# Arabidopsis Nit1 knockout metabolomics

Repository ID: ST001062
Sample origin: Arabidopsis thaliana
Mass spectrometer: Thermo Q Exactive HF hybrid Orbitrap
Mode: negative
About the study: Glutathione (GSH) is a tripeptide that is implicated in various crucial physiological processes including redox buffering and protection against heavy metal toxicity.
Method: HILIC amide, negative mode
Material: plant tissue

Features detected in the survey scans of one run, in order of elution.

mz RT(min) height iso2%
315.072 3.50 2.9e6 -
309.101 3.50 2.6e6 -
252.088 3.50 1.9e6 -
451.071 3.50 1.5e6 -
238.072 3.50 1.4e6 -
249.892 3.50 2.7e5 -
244.897 3.51 5.2e5 -
815.500 3.52 2.4e6 29
91.002 3.52 1.7e6 -
450.200 3.52 1.2e6 -
134.894 3.52 6.4e5 -
741.473 3.52 6.0e5 -
249.849 3.52 5.9e5 -
743.488 3.52 5.5e5 -
248.922 3.52 5.5e5 -
417.087 3.52 2.9e5 -
216.877 3.52 3.0e6 -
385.114 3.52 2.4e6 -
263.016 3.52 1.6e6 -
222.830 3.52 1.4e6 -
168.886 3.52 1.3e6 -
224.827 3.52 1.3e6 -
115.003 3.52 9.1e5 -
132.867 3.52 8.2e5 -
397.147 3.52 5.3e5 -
226.824 3.52 4.7e5 -
464.178 3.52 4.6e5 -
170.883 3.52 3.5e5 -
251.846 3.52 2.9e5 -
100.932 3.53 1.8e6 -
231.932 3.53 7.6e5 -
212.884 3.53 5.8e5 -
218.103 3.53 4.1e5 -
122.893 3.53 2.6e5 -
89.023 3.54 9.8e5 -
129.018 3.54 3.9e5 -
153.868 3.55 3.4e5 -
133.050 3.56 3.1e5 -
421.164 3.57 4.9e5 33
431.193 3.58 2.4e6 -
146.965 3.59 1.1e6 -
100.003 3.59 8.2e5 -
221.045 3.60 2.4e6 3
129.018 3.60 6.3e5 -
89.023 3.60 3.0e6 -
149.045 3.60 5.3e5 -
131.034 3.60 3.1e5 -
636.134 3.61 2.5e5 -
116.927 3.62 5.0e5 -
322.094 3.66 2.3e6 3
385.090 3.66 9.9e5 -
99.008 3.66 3.6e5 -
102.948 3.66 2.7e5 -
433.209 3.67 1.0e6 5
152.034 3.67 4.9e5 -
142.998 3.70 7.0e5 -
115.920 3.71 4.3e5 -
399.094 3.73 2.0e6 4
191.034 3.73 3.5e5 -
219.044 3.74 2.8e6 4
280.047 3.74 6.8e5 -
192.033 3.74 4.9e5 -
91.002 3.75 2.0e6 -
159.029 3.75 9.6e5 -
115.920 3.75 4.8e5 -
108.975 3.75 6.8e5 -
122.975 3.78 6.6e5 -
201.802 3.78 5.7e5 -
99.008 3.78 5.7e5 -
405.141 3.78 5.3e5 -
236.951 3.78 5.2e5 -
191.958 3.78 4.9e5 -
252.925 3.78 4.8e5 -
493.103 3.78 3.9e5 -
125.872 3.78 3.0e5 -
193.815 3.78 2.8e5 -
128.009 3.79 1.5e6 -
344.099 3.79 9.9e5 -
142.998 3.79 9.6e5 -
117.018 3.79 8.6e5 -
299.008 3.79 4.2e5 -
207.932 3.79 4.0e5 -
161.081 3.79 3.4e5 -
224.056 3.79 2.6e5 -
100.932 3.79 1.9e6 -
144.923 3.79 5.9e5 -
99.008 3.80 5.5e5 -
106.982 3.83 3.6e5 -
108.976 3.83 8.1e5 -
118.022 3.85 1.2e6 -
493.176 3.85 1.2e6 3
132.867 3.85 7.3e5 -
309.119 3.85 5.9e5 -
128.009 3.86 9.2e5 -
122.024 3.87 6.7e5 -
176.038 3.88 2.5e5 -
132.867 3.89 9.0e5 -
431.193 3.90 2.6e6 -
277.861 3.90 1.3e6 97
281.855 3.90 4.1e5 -
448.183 3.90 2.8e6 3
421.164 3.90 6.9e5 27
241.884 3.90 5.0e5 -
503.214 3.90 4.1e5 -
99.008 3.91 2.6e6 -
72.992 3.91 1.5e6 -
100.003 3.91 8.0e5 -
216.944 3.91 7.2e5 -
233.934 3.91 5.4e5 -
201.997 3.91 3.9e5 -
206.915 3.91 3.8e5 -
397.147 3.91 3.7e5 -
243.881 3.91 3.3e5 -
128.931 3.91 3.3e5 -
447.188 3.91 2.5e5 -
235.918 3.92 4.3e5 -
309.047 3.92 3.1e5 -
217.071 3.92 2.8e5 -
91.002 3.93 2.1e6 -
100.932 3.95 1.7e6 -
149.045 3.95 5.3e5 -
189.076 3.96 6.4e5 -
101.023 3.96 4.2e5 -
61.996 3.96 2.6e5 -
131.034 3.96 2.5e5 -
253.093 3.97 3.4e6 2
377.109 3.97 2.4e6 4
394.099 3.97 7.5e5 -
450.162 3.97 4.4e5 -
464.178 3.97 4.4e5 -
191.855 3.97 3.5e5 -
113.023 3.97 3.1e5 -
167.045 3.97 3.0e5 -
331.104 3.97 2.5e5 -
213.017 3.98 3.1e5 -
100.003 4.01 6.9e5 -
240.036 4.01 4.6e5 -
187.860 4.01 3.4e6 -
100.932 4.01 1.8e6 -
146.965 4.01 8.7e5 -
122.975 4.01 8.5e5 -
226.108 4.01 5.8e5 -
141.867 4.01 4.3e5 -
259.816 4.01 3.6e5 -
171.029 4.01 3.0e5 -
147.065 4.02 2.9e6 -
189.858 4.02 2.2e6 -
255.822 4.02 1.1e6 -
257.819 4.02 9.9e5 -
259.931 4.02 3.3e5 -
148.061 4.02 2.9e5 -
185.865 4.02 2.6e5 -
145.050 4.02 2.6e5 -
181.071 4.04 2.7e6 -
171.042 4.04 2.6e5 -
135.065 4.04 4.4e5 -
133.050 4.05 5.4e5 -
186.113 4.06 4.2e5 -
322.094 4.08 2.5e6 3
385.090 4.08 6.9e5 -
364.089 4.08 6.6e5 -
337.070 4.08 3.3e5 69
102.948 4.08 3.3e5 -
347.099 4.08 2.9e6 3
387.167 4.08 1.1e6 4
133.050 4.08 7.4e5 -
132.867 4.09 1.1e6 -
116.927 4.09 4.9e5 -
100.933 4.10 1.4e6 -
350.037 4.12 1.4e6 -
115.003 4.12 9.8e5 -
133.050 4.12 8.6e5 -
404.120 4.12 5.3e5 -
335.074 4.12 4.7e5 -
377.100 4.12 3.5e5 -
146.938 4.13 9.6e5 -
112.987 4.13 4.7e5 -
424.147 4.13 3.2e5 -
133.050 4.15 7.3e5 -
85.028 4.15 5.2e5 -
71.013 4.16 1.1e6 -
243.051 4.17 1.6e6 -
160.841 4.17 1.4e6 -
162.838 4.17 1.2e6 -
116.927 4.17 6.8e5 -
323.018 4.17 6.7e5 -
351.862 4.17 6.7e5 99
189.076 4.17 5.6e5 -
315.885 4.17 5.6e5 -
151.003 4.17 5.4e5 -
227.019 4.17 5.0e5 -
317.882 4.17 4.3e5 -
164.835 4.17 4.0e5 -
140.985 4.17 3.9e5 -
169.014 4.17 3.6e5 -
333.083 4.17 3.4e5 -
91.002 4.18 2.0e6 -
101.023 4.18 5.9e5 -
269.031 4.20 2.5e5 -
144.001 4.21 1.5e6 -
309.047 4.21 2.5e5 -
115.003 4.22 1.5e6 -
100.932 4.22 1.4e6 -
100.003 4.22 1.3e6 -
134.864 4.22 1.2e6 -
469.082 4.22 9.6e5 -
217.072 4.22 7.4e5 -
136.862 4.22 5.3e5 -
106.980 4.22 5.2e5 -
229.055 4.22 4.6e5 -
297.098 4.22 3.3e5 -
166.995 4.23 2.5e5 -
223.046 4.24 3.4e6 -
183.999 4.24 3.3e6 -
83.013 4.24 3.1e6 -
177.040 4.24 2.4e6 -
132.867 4.24 1.9e6 -
159.029 4.24 1.8e6 -
101.023 4.24 1.8e6 -
208.986 4.24 1.8e6 -
117.018 4.24 1.5e6 -
147.029 4.24 1.5e6 -
100.932 4.24 1.3e6 -
361.151 4.24 1.3e6 -
73.028 4.24 1.0e6 -
292.031 4.24 9.9e5 -
87.007 4.24 8.6e5 -
272.078 4.24 6.8e5 -
63.504 4.24 6.6e5 -
140.009 4.24 6.4e5 -
351.057 4.24 6.2e5 -
210.983 4.24 5.8e5 -
275.041 4.24 5.5e5 -
377.054 4.24 5.2e5 -
418.135 4.24 5.2e5 -
176.027 4.24 4.5e5 -
281.052 4.24 4.3e5 -
155.009 4.24 4.3e5 -
63.505 4.24 4.0e5 -
213.017 4.24 3.8e5 -
447.959 4.24 3.4e5 -
289.057 4.24 3.4e5 -
240.036 4.24 2.9e5 -
143.029 4.24 2.8e5 -
141.018 4.24 2.7e5 -
133.013 4.24 2.7e5 -
182.969 4.24 2.6e5 -
240.997 4.24 2.5e5 -
122.975 4.25 3.6e6 -
383.047 4.25 3.0e6 -
385.151 4.25 1.1e6 -
124.987 4.25 9.0e5 -
581.189 4.25 3.8e5 -
309.102 4.25 3.6e5 -
67.018 4.25 3.6e5 -
315.003 4.25 3.5e5 -
321.100 4.25 3.5e5 -
397.078 4.25 3.2e5 -
308.055 4.25 3.0e5 -
88.987 4.25 3.0e5 -
130.998 4.25 2.9e5 -
86.756 4.25 2.8e5 -
187.941 4.25 2.5e5 -
189.004 4.25 2.5e5 -
391.033 4.27 1.0e6 -
220.018 4.27 1.0e6 -
116.927 4.27 8.1e5 -
248.024 4.27 7.2e5 -
817.516 4.27 7.2e5 -
113.990 4.27 5.8e5 -
127.003 4.27 5.4e5 -
837.484 4.27 3.4e5 -
390.037 4.27 2.9e5 -
110.024 4.27 2.7e5 -
313.024 4.27 2.7e5 -
173.081 4.27 2.7e5 -
409.063 4.27 2.6e5 -
80.915 4.28 1.4e6 -
78.918 4.28 1.2e6 -
400.945 4.28 1.2e6 -
349.031 4.28 1.0e6 -
259.119 4.28 9.8e5 -
287.005 4.28 6.5e5 -
120.995 4.28 6.3e5 -
173.050 4.28 5.8e5 -
173.000 4.28 5.7e5 -
335.063 4.28 3.8e5 -
815.501 4.30 1.5e6 -
68.997 4.30 2.9e5 -
78.918 4.30 3.7e6 -
144.001 4.30 2.2e6 -
178.815 4.30 9.8e5 -
143.034 4.30 9.1e5 -
176.817 4.30 6.9e5 -
290.945 4.30 6.1e5 -
173.001 4.30 4.4e5 -
220.767 4.30 4.4e5 -
68.236 4.30 4.0e5 -
99.044 4.30 3.0e5 -
388.134 4.31 1.6e6 -
224.763 4.31 9.3e5 -
206.789 4.31 6.1e5 -
238.029 4.31 5.1e5 -
67.736 4.31 4.3e5 -
204.791 4.31 4.1e5 -
296.687 4.31 3.5e5 -
294.689 4.31 3.2e5 -
397.808 4.31 3.1e5 -
135.044 4.31 2.9e5 -
465.114 4.31 2.9e5 -
208.786 4.31 2.8e5 -
233.808 4.31 2.7e5 -
180.812 4.33 4.9e5 -
250.739 4.33 3.2e5 -
254.087 4.33 2.5e5 -
91.002 4.33 2.0e6 -
222.765 4.33 1.1e6 -
547.147 4.33 1.0e6 -
290.955 4.33 4.2e5 -
288.957 4.33 4.1e5 -
143.002 4.33 3.3e5 -
377.101 4.33 2.9e5 -
119.049 4.33 2.9e5 -
467.111 4.33 2.9e5 -
421.051 4.33 2.7e5 -
423.049 4.33 2.5e5 -
103.004 4.35 2.5e5 -
399.057 4.36 2.9e5 -
417.141 4.36 1.2e6 -
117.018 4.36 8.6e5 -
295.104 4.36 6.0e5 -
132.867 4.37 9.1e5 -
345.119 4.39 1.8e6 -
132.867 4.39 1.6e6 -
309.120 4.39 5.0e5 -
259.119 4.39 2.9e5 -
299.114 4.39 2.6e5 -
165.019 4.39 2.5e5 -
89.023 4.40 1.1e6 -
319.130 4.40 2.5e5 -
71.013 4.42 2.1e6 -
71.013 4.45 1.7e6 -
209.066 4.45 9.6e5 -
149.045 4.45 2.6e5 -
147.065 4.45 2.4e6 -
163.060 4.45 5.0e5 -
315.885 4.45 5.0e5 -
186.113 4.45 3.3e5 -
361.151 4.45 3.2e5 -
195.051 4.45 2.8e5 -
353.859 4.46 6.1e5 -
567.210 4.47 2.8e5 -
309.083 4.48 1.2e6 -
326.073 4.48 2.8e5 -
91.003 4.48 2.1e6 -
160.061 4.48 1.4e6 -
521.204 4.48 7.9e5 7
147.065 4.49 2.1e6 -
197.808 4.49 1.3e6 -
142.050 4.49 1.1e6 -
351.862 4.49 6.7e5 -
129.038 4.49 4.5e5 -
444.137 4.49 3.8e5 -
317.882 4.49 3.4e5 -
98.024 4.49 2.6e5 -
584.200 4.49 2.5e5 -
116.927 4.50 5.1e5 -
213.078 4.53 3.8e5 -
195.810 4.55 1.0e6 -
299.078 4.55 4.2e5 -
280.083 4.55 2.6e5 -
199.805 4.55 5.8e5 -
581.189 4.56 2.9e5 -
190.928 4.57 1.2e6 -
565.194 4.58 2.7e5 -
147.065 4.58 1.8e6 -
160.841 4.58 1.8e6 98
132.867 4.58 1.7e6 -
323.099 4.58 1.3e6 3
164.835 4.58 5.7e5 -
146.965 4.58 5.6e5 -
211.028 4.58 3.8e5 -
102.948 4.58 3.0e5 -
141.867 4.58 3.0e5 -
311.135 4.59 3.1e6 -
187.860 4.59 2.5e6 65
214.880 4.59 1.8e6 30
134.864 4.59 1.3e6 -
146.938 4.59 1.0e6 -
241.899 4.59 5.5e5 -
83.013 4.59 4.5e5 -
191.855 4.59 3.0e5 -
263.016 4.59 2.7e5 -
162.939 4.59 2.5e5 -
168.886 4.59 2.5e5 -
179.038 4.60 2.5e5 -
167.055 4.62 2.9e6 -
322.094 4.62 5.7e5 -
313.057 4.62 3.2e5 -
325.114 4.62 1.1e6 -
